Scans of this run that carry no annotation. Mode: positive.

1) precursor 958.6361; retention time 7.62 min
551.335   51; 607.381   98; 663.450   999; 680.463   113; 680.483   235; 958.639   48.

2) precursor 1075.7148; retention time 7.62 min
355.068   42; 357.074   35; 371.105   43; 413.264   118; 430.094   41; 577.127   31; 685.433   999; 1040.260   43; 1041.275   33; 1075.706   987.

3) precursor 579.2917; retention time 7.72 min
301.141   999; 579.292   189.

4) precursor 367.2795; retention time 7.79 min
88.113   999; 89.116   320; 280.103   64; 322.307   46.

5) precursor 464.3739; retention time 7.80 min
74.098   582; 149.041   22; 205.084   19; 343.007   100; 343.026   28; 429.255   19; 447.105   154; 464.378   999.

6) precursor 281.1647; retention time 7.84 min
121.029   37; 122.033   34; 123.034   38; 149.023   542; 150.027   836; 151.028   999; 205.085   40; 206.090   83; 207.092   180; 281.166   258.

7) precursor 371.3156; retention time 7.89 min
59.063   440; 101.062   114; 111.044   87; 129.054   353; 147.063   90; 166.949   272; 259.193   116; 266.211   67; 266.976   155; 268.978   999; 285.177   87; 287.174   52; 288.999   52; 310.877   72; 355.074   77; 355.219   155; 356.241   58; 371.310   396.

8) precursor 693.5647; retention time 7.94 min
301.141   26; 302.145   35; 303.147   20; 413.265   53; 414.269   113; 415.274   99; 579.534   32; 693.564   999.

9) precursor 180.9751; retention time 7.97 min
54.989   66; 61.066   38; 71.955   48; 98.976   999; 117.059   42; 121.123   33; 122.980   45; 139.968   48; 140.003   385; 164.137   32; 180.979   82.

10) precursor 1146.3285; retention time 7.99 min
221.084   10; 267.000   12; 281.051   37; 297.082   8; 341.017   40; 355.070   137; 371.102   138; 415.037   8; 429.089   121; 445.120   106; 503.108   45; 519.139   22; 577.125   12; 651.143   7; 889.236   8; 1095.255   13; 1111.291   143; 1146.327   999.

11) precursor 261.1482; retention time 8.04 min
98.974   999; 99.978   157; 139.998   62; 158.990   298; 159.033   397; 160.035   199; 200.922   149; 200.935   74; 201.029   223.

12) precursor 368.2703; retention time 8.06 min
88.113   999; 89.115   540; 90.118   73; 102.125   44; 149.020   40; 165.978   51; 199.961   77; 302.142   34; 351.247   49.

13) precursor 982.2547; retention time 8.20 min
223.062   7; 266.998   14; 281.052   34; 297.083   12; 341.017   39; 355.069   117; 371.101   147; 415.032   5; 429.089   65; 445.120   96; 503.103   12; 519.138   15; 519.157   7; 982.256   999.

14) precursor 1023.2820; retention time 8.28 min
59.062   23; 413.266   39; 633.474   9; 633.496   11; 633.522   18; 899.721   21; 919.094   5; 919.389   16; 927.633   43; 944.430   5; 963.163   49; 963.375   33; 963.472   5; 963.502   16; 984.445   22; 992.048   6; 1023.290   999.

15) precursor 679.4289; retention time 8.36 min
291.234   62; 292.232   36; 399.115   100; 455.176   127; 455.198   36; 511.244   941; 567.305   568; 579.541   50; 580.544   40; 581.518   138; 581.539   223; 601.747   89; 607.389   41; 619.508   31; 623.364   491; 623.394   195; 662.474   75; 679.429   999.

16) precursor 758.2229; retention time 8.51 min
147.065   14; 207.032   11; 221.084   26; 266.999   7; 281.051   140; 295.104   7; 326.966   11; 341.018   59; 355.071   42; 415.036   42; 429.089   70; 503.107   111; 741.196   5; 758.222   999.

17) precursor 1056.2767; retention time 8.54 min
223.061   6; 266.997   14; 281.052   26; 297.082   11; 341.018   36; 355.070   111; 371.100   144; 415.036   5; 429.090   68; 445.120   101; 503.107   14; 519.140   22; 1056.278   999.

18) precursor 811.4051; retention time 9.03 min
566.480   10; 693.346   24; 709.375   311; 751.117   12; 811.407   999.

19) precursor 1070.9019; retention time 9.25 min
413.266   879; 680.620   963; 1070.895   999.

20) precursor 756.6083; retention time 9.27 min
337.242   144; 397.293   19; 416.307   9; 696.586   283; 756.606   999.

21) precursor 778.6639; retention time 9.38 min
193.016   37; 221.048   172; 237.043   47; 461.290   50; 473.329   257; 489.320   36; 491.339   46; 725.613   94; 743.622   940; 760.656   36; 761.630   165; 778.659   999.

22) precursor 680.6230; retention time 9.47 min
439.200   29; 495.265   122; 551.327   140; 607.391   187; 663.452   710; 680.618   999.

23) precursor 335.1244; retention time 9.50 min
88.113   29; 98.975   7; 149.023   75; 179.102   17; 205.088   8; 205.924   12; 223.108   21; 229.029   8; 256.965   114; 274.934   14; 274.980   9; 275.041   16; 276.957   16; 293.921   20; 316.910   9; 317.009   24; 318.202   12; 335.127   999.

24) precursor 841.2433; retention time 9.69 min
207.033   53; 223.064   108; 266.999   117; 281.052   305; 297.083   139; 341.019   227; 355.071   647; 371.100   640; 372.106   47; 429.087   282; 445.122   267; 503.106   93; 519.128   26; 721.461   33; 737.437   38; 764.509   99; 776.542   47; 841.244   999.

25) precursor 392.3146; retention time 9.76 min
71.087   35; 149.023   999; 150.026   514; 167.034   121; 168.037   65; 279.159   47; 280.161   83.

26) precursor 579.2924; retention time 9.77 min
301.142   999; 579.293   216.

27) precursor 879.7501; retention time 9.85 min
223.064   50; 266.995   54; 281.052   121; 282.049   58; 341.017   84; 355.068   267; 356.073   138; 357.056   41; 371.103   235; 372.099   148; 429.088   114; 431.089   45; 445.120   73; 446.137   38; 447.115   42; 819.444   245; 819.523   44; 879.755   999.

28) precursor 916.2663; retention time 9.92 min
223.063   64; 266.999   82; 281.051   194; 297.082   64; 341.018   149; 342.018   49; 355.070   468; 356.072   166; 357.068   75; 371.101   434; 372.102   146; 373.100   72; 429.090   210; 430.089   86; 431.086   51; 445.121   209; 446.122   82; 916.265   999.

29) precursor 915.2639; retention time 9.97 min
207.031   41; 221.081   27; 223.064   73; 266.999   102; 281.052   253; 297.082   89; 341.019   228; 355.071   716; 356.070   68; 371.101   629; 372.103   59; 429.089   311; 430.090   22; 445.120   313; 446.116   35; 503.109   82; 519.137   45; 915.263   999.

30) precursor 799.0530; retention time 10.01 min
59.061   46; 149.024   17; 279.163   30; 391.284   92; 740.986   59; 799.056   999.

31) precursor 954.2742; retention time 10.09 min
266.999   47; 281.050   92; 341.016   80; 343.024   46; 355.070   263; 356.073   132; 357.069   93; 371.099   221; 372.100   123; 373.102   91; 429.090   114; 430.088   80; 431.089   46; 445.119   110; 446.125   75; 447.120   68; 847.548   45; 954.272   999.

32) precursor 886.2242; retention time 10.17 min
580.829   86; 581.835   999; 582.839   89; 612.885   43; 613.891   544; 614.894   45.

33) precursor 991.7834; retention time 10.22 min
281.052   58; 283.051   22; 341.020   49; 342.017   23; 355.070   135; 356.069   67; 357.069   53; 371.101   145; 372.102   76; 373.100   63; 429.087   65; 430.089   43; 431.088   41; 445.118   60; 446.120   46; 447.120   40; 448.122   22; 991.779   999.

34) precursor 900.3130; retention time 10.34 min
594.866   7; 595.852   206; 596.854   177; 597.863   82; 603.553   8; 611.879   117; 612.885   170; 613.895   62; 900.310   999.

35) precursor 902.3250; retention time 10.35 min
596.855   20; 597.863   398; 598.873   25; 612.880   16; 613.893   196; 614.894   77; 902.321   999.

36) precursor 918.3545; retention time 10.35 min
612.885   201; 613.890   798; 614.898   207; 918.349   999.

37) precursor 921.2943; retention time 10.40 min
611.880   6; 612.886   8; 613.891   41; 614.896   126; 615.899   199; 616.902   179; 617.904   7; 632.851   10; 633.858   9; 918.366   12; 921.305   999.

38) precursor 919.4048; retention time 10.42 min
612.888   137; 613.891   742; 614.895   999; 615.903   216; 916.422   38.

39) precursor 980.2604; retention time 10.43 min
88.112   10; 920.266   19; 920.295   12; 921.293   62; 922.302   274; 980.262   999.

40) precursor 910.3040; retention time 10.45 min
604.842   11; 605.837   144; 606.845   155; 607.852   151; 608.859   119; 609.866   100; 610.874   77; 611.879   48; 612.880   27; 613.885   10; 907.391   5; 910.303   999.

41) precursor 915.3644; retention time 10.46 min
609.868   107; 610.873   932; 611.879   999; 612.885   644; 613.891   256; 614.895   37.

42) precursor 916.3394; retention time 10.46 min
610.870   57; 611.878   472; 612.886   435; 613.891   187; 614.890   23; 916.337   999.

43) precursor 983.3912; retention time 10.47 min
88.112   74; 610.883   13; 611.879   96; 612.893   58; 613.869   15; 613.897   22; 613.920   12; 916.250   16; 923.298   301; 923.346   86; 923.438   16; 923.611   26; 924.306   93; 924.333   48; 925.249   16; 925.300   78; 925.338   67; 983.393   999.

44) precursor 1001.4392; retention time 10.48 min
102.129   54; 612.907   118; 916.258   99; 919.288   476; 941.314   24; 941.433   33; 941.493   33; 941.841   33; 1001.433   999.

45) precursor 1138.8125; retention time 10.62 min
267.000   26; 281.051   52; 341.017   60; 342.017   18; 355.070   168; 356.071   57; 357.067   28; 371.101   155; 372.102   62; 373.103   30; 429.089   81; 430.088   39; 431.089   22; 445.120   100; 446.120   42; 447.120   27; 503.103   22; 1138.821   999.

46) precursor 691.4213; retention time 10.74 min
301.140   320; 413.266   999; 691.417   359.

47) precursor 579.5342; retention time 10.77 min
301.141   999; 579.535   142.

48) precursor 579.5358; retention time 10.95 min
301.141   999; 579.532   219.

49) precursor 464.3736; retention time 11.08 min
74.098   584; 88.112   27; 207.030   22; 301.145   20; 341.032   38; 343.017   30; 447.109   64; 447.362   24; 464.372   999.

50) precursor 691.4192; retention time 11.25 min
301.140   331; 413.266   999; 691.416   376.

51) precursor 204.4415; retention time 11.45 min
62.932   45; 81.071   49; 85.947   54; 95.089   54; 102.967   61; 103.957   172; 113.942   49; 123.081   145; 127.956   510; 131.963   80; 144.058   60; 149.023   302; 151.077   66; 163.969   85; 169.086   201; 169.967   999; 186.993   502; 187.095   92.

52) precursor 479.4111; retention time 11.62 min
88.113   999; 89.116   226.

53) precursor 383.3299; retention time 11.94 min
301.141   999; 383.330   974.

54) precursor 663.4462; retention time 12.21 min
383.138   18; 439.201   68; 495.265   209; 525.892   26; 542.914   9; 551.327   215; 607.390   285; 663.454   999.

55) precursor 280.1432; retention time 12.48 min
121.029   48; 122.032   38; 149.023   999; 150.027   996; 205.086   65; 206.089   177.

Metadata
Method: reversed-phase LC-MS QTOF positive mode
Run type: standard
Material: lipid standards
Project: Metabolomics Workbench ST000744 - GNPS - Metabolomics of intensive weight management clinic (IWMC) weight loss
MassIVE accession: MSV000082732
